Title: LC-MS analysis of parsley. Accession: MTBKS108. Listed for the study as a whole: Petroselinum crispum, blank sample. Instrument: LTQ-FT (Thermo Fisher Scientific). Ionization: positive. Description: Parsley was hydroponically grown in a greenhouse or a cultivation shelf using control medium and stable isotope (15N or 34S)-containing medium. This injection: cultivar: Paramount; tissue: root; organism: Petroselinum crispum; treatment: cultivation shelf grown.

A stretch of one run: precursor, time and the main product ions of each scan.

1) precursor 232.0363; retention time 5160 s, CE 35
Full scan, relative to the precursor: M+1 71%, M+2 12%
173.0559(7); 217.0108(100)
218.0108(10)

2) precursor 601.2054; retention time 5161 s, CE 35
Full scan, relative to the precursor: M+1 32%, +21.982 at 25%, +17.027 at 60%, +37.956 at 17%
233.0589(11); 395.3521(17)
407.1766(100); 428.1989(19)
439.1854(15); 471.4800(11)
555.2945(58); 582.5513(21)
583.4878(30); 591.9395(13)

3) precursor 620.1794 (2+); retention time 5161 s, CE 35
368.0790(37); 402.0244(30)
436.0550(53); 470.0837(100)
585.7060(7)

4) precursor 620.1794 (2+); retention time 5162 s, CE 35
368.2490(33); 402.2253(31)
436.2101(49); 470.2457(100)
586.0547(6)

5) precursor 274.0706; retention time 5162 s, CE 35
176.0874(11); 218.0107(12)
226.1096(14); 228.0657(23)
231.2259(13); 238.1539(20)
246.1608(44); 255.2050(71)
256.1431(100); 261.9072(12)

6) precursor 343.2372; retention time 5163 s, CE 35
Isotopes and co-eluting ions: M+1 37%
186.0757(27); 200.1381(12)
205.1596(23); 228.1115(12)
243.1243(31); 245.1142(26)
272.2253(12); 284.2397(100)
325.2919(22); 326.2846(25)

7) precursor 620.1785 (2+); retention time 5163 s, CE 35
368.1022(42); 402.0765(36)
436.0371(53); 470.0916(100)
585.5609(5); 586.1807(5)

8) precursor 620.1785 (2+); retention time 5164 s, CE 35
368.2479(33); 402.2084(33)
436.1957(54); 470.2534(100)
585.7892(8)

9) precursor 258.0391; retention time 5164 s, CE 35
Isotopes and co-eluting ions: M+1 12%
159.1507(23); 173.1372(25)
186.1405(29); 198.2149(33)
213.1969(21); 216.8548(100)
230.1088(42); 239.2582(37)
240.2203(71); 243.0378(68)

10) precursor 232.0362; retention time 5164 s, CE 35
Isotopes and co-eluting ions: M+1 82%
173.0667(7); 216.9453(100)
218.0985(11)

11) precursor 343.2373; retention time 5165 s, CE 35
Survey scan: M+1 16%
172.0913(13); 186.0947(25)
200.0957(11); 205.0875(22)
243.1649(31); 245.2195(24)
272.1758(15); 284.2317(100)
325.3398(23); 326.3000(27)

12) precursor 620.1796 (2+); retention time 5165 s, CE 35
368.1075(45); 402.0217(32)
436.0710(60); 470.0953(100)
585.8073(7)

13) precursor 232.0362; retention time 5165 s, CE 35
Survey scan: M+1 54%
172.9909(8); 217.0482(100)
218.0071(12)

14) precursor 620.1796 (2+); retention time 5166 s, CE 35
368.2547(39); 402.1841(32)
436.0441(42); 436.6585(15)
470.2633(100); 585.4798(3)
586.3151(7)

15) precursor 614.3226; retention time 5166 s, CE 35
463.5053(8); 464.2420(7)
472.1734(5); 544.4199(24)
545.4871(100); 546.4622(38)
573.0849(7); 578.5515(26)
579.3875(31); 596.3044(6)

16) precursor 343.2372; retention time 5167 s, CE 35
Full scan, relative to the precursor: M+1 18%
186.0748(30); 200.1133(14)
205.0558(25); 243.1262(36)
244.2548(12); 245.1720(25)
272.2081(12); 284.1938(100)
325.3180(28); 326.3282(28)

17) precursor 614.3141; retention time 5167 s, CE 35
429.7256(7); 462.8577(9)
463.7378(7); 544.4737(26)
545.4432(100); 546.5562(34)
572.9908(9); 578.8546(40)
579.8275(18); 595.7016(5)

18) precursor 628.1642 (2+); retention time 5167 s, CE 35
233.1883(25); 376.0468(36)
410.2064(26); 443.8738(68)
477.4653(37); 478.0784(100)
486.6685(41); 593.3234(48)
819.1271(25); 887.1204(56)

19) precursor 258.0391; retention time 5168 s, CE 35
187.1518(16); 197.9711(23)
212.9448(26); 217.0564(93)
229.2843(17); 230.1263(39)
234.9846(48); 239.1184(100)
240.1182(90); 241.2877(20)

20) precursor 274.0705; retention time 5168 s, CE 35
188.0678(12); 190.0311(13)
218.2211(13); 219.0450(12)
228.0128(33); 232.0453(16)
246.1348(53); 253.1892(39)
255.1635(100); 256.1815(97)

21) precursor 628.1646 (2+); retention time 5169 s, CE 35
233.1670(28); 375.9836(45)
410.1338(34); 443.9872(64)
477.3613(54); 478.0526(100)
486.6674(29); 593.3335(37)
818.9478(35); 887.1276(53)

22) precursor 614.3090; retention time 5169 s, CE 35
462.9001(7); 463.8126(10)
544.5994(34); 545.4979(100)
546.4887(35); 573.0444(11)
578.8749(36); 579.7667(18)
595.3929(11); 596.4987(8)

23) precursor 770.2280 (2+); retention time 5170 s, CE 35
527.5327(26); 564.4511(25)
576.1299(27); 583.4923(27)
601.0976(34); 670.3621(31)
690.9130(28); 709.5607(70)
724.5662(60); 751.7253(100)

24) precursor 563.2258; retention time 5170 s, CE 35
329.1025(11); 395.3147(14)
412.2956(10); 503.3109(91)
504.3713(34); 517.3627(100)
530.3537(10); 531.3682(13)
544.6880(17); 545.3585(61)

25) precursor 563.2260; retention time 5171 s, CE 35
207.1651(8); 329.2818(9)
395.2585(10); 479.3068(10)
499.2463(8); 503.3050(84)
504.2975(30); 517.2918(100)
531.3199(11); 545.1984(86)

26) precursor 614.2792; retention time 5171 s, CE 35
361.0230(6); 463.3022(16)
544.6320(31); 545.4811(100)
546.5056(30); 572.9446(10)
578.7899(36); 579.8478(11)
595.4205(7); 596.3278(11)

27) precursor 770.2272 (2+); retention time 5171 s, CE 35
420.4339(18); 439.1531(21)
456.1774(17); 577.4882(22)
583.3493(47); 651.6976(16)
726.3133(17); 738.7717(18)
751.5721(100); 752.4174(56)

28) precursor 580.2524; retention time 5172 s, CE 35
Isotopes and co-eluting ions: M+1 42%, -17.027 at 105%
428.9366(67); 429.9492(66)
519.5532(25); 521.4462(29)
534.4839(43); 545.5820(29)
560.8293(30); 561.5067(100)
562.3138(51); 570.8812(35)

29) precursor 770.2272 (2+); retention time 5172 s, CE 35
587.6995(21); 620.2696(21)
620.8954(25); 641.4910(36)
708.9587(23); 724.3561(22)
726.7024(19); 739.9162(24)
752.3209(100); 753.4103(19)

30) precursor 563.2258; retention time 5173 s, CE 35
207.1173(7); 329.2794(10)
377.3102(8); 395.3438(8)
503.3017(100); 504.2846(28)
517.4026(92); 530.4579(9)
531.3486(7); 545.2506(83)

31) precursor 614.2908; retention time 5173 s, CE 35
360.9962(5); 463.1942(16)
544.6268(29); 545.5220(100)
546.4870(33); 572.9854(13)
578.5236(20); 579.3574(35)
595.3517(6); 596.4213(11)

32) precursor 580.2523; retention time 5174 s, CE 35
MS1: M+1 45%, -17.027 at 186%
395.6507(23); 403.2346(27)
428.7136(19); 430.2966(43)
506.7466(19); 521.4168(32)
534.5140(21); 542.9237(34)
561.4225(82); 562.3170(100)

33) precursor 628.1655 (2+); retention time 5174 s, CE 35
233.0415(34); 375.9254(54)
410.1298(39); 444.0495(55)
477.5591(85); 478.2103(100)
486.5974(65); 593.8238(30)
819.1352(46); 887.0393(62)

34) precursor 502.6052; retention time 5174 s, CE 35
314.2213(23); 315.2495(43)
339.2213(60); 441.4282(69)
459.3911(76); 470.3730(42)
472.3846(66); 484.4605(100)
485.3770(25); 488.1157(50)

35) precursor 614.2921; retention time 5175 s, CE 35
463.5496(13); 544.4354(24)
545.4508(100); 546.5262(33)
567.8138(5); 573.0599(7)
578.5739(19); 579.4050(25)
595.3932(11); 596.5905(7)

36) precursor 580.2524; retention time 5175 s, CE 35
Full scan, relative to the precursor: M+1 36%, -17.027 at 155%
395.4496(30); 428.9842(24)
430.0201(100); 519.5538(37)
520.6523(43); 521.6063(58)
544.0948(23); 545.4582(25)
561.4983(85); 562.4026(45)

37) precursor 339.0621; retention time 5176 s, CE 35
108.9957(11); 123.1614(8)
170.9476(13); 264.2840(8)
303.2834(13); 308.2681(15)
311.2615(15); 320.3335(66)
321.2727(100); 322.3442(9)

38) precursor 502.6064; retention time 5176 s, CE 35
315.1954(39); 339.3182(100)
353.3065(52); 441.3881(49)
459.3811(53); 467.7704(68)
470.3886(94); 472.2929(60)
484.2350(74); 485.5009(68)

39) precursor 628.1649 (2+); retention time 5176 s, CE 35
233.0559(19); 376.2236(27)
410.2964(22); 443.9507(47)
452.5615(21); 477.9630(100)
486.5704(21); 593.5446(34)
819.1560(27); 887.0975(30)

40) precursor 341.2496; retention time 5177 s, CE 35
121.1147(4); 135.1335(5)
173.1313(3); 245.2120(3)
247.2270(8); 299.3377(4)
305.3071(4); 313.3096(3)
323.2668(100)

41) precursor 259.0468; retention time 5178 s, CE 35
175.0744(28); 189.1660(21)
213.2017(30); 215.0990(35)
217.2129(31); 218.0578(27)
231.1343(38); 240.1649(20)
241.1672(100); 247.0855(19)

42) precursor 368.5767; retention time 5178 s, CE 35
175.1599(29); 207.2110(43)
233.0840(48); 252.2801(100)
261.0039(22); 311.1911(19)
327.0721(40); 350.3122(90)
351.3607(47); 353.0716(18)

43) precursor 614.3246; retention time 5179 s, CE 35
463.4942(6); 544.4379(11)
545.4040(100); 546.4612(30)
573.0623(13); 578.5114(13)
579.5220(11); 581.6096(4)
595.4177(21); 596.3994(14)

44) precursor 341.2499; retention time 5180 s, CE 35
121.0931(4); 135.0653(6)
245.1761(3); 247.2753(8)
299.2461(4); 323.2452(100)

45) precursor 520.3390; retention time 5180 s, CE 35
184.0541(76); 222.1883(3)
374.2249(6); 402.2332(10)
420.3508(5); 445.1408(6)
485.5345(4); 486.7073(5)
492.8168(3); 502.5148(100)

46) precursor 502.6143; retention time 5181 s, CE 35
364.3213(19); 438.3145(14)
441.3269(34); 456.2856(13)
459.3697(19); 470.2831(100)
471.3395(17); 472.3474(13)
484.4115(67); 485.4976(26)

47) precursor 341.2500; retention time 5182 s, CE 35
121.0904(3); 135.0315(4)
149.0289(3); 247.2633(11)
305.2190(5); 323.2573(100)

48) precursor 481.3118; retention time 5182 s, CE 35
339.3839(81); 365.2650(7)
419.1891(5); 421.0035(5)
423.2566(6); 437.3988(5)
447.5199(5); 462.2845(100)
463.3142(77); 464.3208(6)

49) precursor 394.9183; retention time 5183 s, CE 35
278.7172(5); 311.2927(5)
335.3553(7); 337.2222(6)
348.3245(100); 349.3667(20)
353.6674(7); 359.1256(6)
376.3593(28); 377.3075(42)

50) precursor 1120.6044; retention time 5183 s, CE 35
524.7012(48); 722.5461(44)
795.7361(100); 825.2723(39)
940.5692(47); 990.2683(64)
999.9738(86); 1076.8792(51)
1102.2229(69); 1104.0178(60)

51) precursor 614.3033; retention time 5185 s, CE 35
302.2715(10); 544.3772(13)
545.5563(100); 546.7043(17)
567.6974(10); 573.2039(12)
581.6895(10); 595.5203(63)
596.5386(33); 597.3005(15)

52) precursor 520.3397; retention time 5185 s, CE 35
184.0653(50); 370.1343(3)
402.1335(6); 417.2219(4)
460.0421(4); 474.2909(4)
492.5894(4); 502.4131(100)
503.3639(4)

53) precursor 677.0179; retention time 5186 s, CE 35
271.2104(15); 459.5582(18)
519.2986(23); 526.4588(26)
548.5219(19); 615.2859(60)
631.4871(18); 658.4352(100)
659.3068(65); 659.9725(20)

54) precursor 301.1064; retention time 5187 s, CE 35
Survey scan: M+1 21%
233.0470(100); 234.0630(30)

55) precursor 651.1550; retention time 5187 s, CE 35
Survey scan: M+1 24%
271.0658(100); 409.3159(6)
475.2070(5); 500.3701(7)
519.1638(94); 529.6984(5)
618.5477(8); 619.5445(17)
632.6127(19); 633.5098(23)

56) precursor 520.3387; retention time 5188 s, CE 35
184.1094(77); 402.2629(4)
420.2839(5); 462.1947(8)
475.3146(7); 484.2662(5)
501.3456(8); 502.4428(100)
503.4477(8); 511.5073(7)

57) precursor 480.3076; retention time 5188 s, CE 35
288.2307(3); 339.3434(66)
419.2730(5); 434.2874(7)
447.0800(4); 462.1992(100)
463.3203(3)

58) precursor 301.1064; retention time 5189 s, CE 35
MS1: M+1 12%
233.0561(100); 234.0656(24)

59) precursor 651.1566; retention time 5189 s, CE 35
271.1504(100); 365.3510(4)
409.4321(8); 433.3293(9)
519.1694(62); 587.5142(4)
618.4077(6); 619.5015(8)
632.5526(11); 633.6354(13)

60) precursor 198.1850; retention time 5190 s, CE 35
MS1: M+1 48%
69.0453(46); 81.0006(47)
83.0475(96); 93.0223(45)
95.0749(45); 96.8861(100)
100.0978(39); 106.9615(55)
121.0134(48); 180.0279(30)
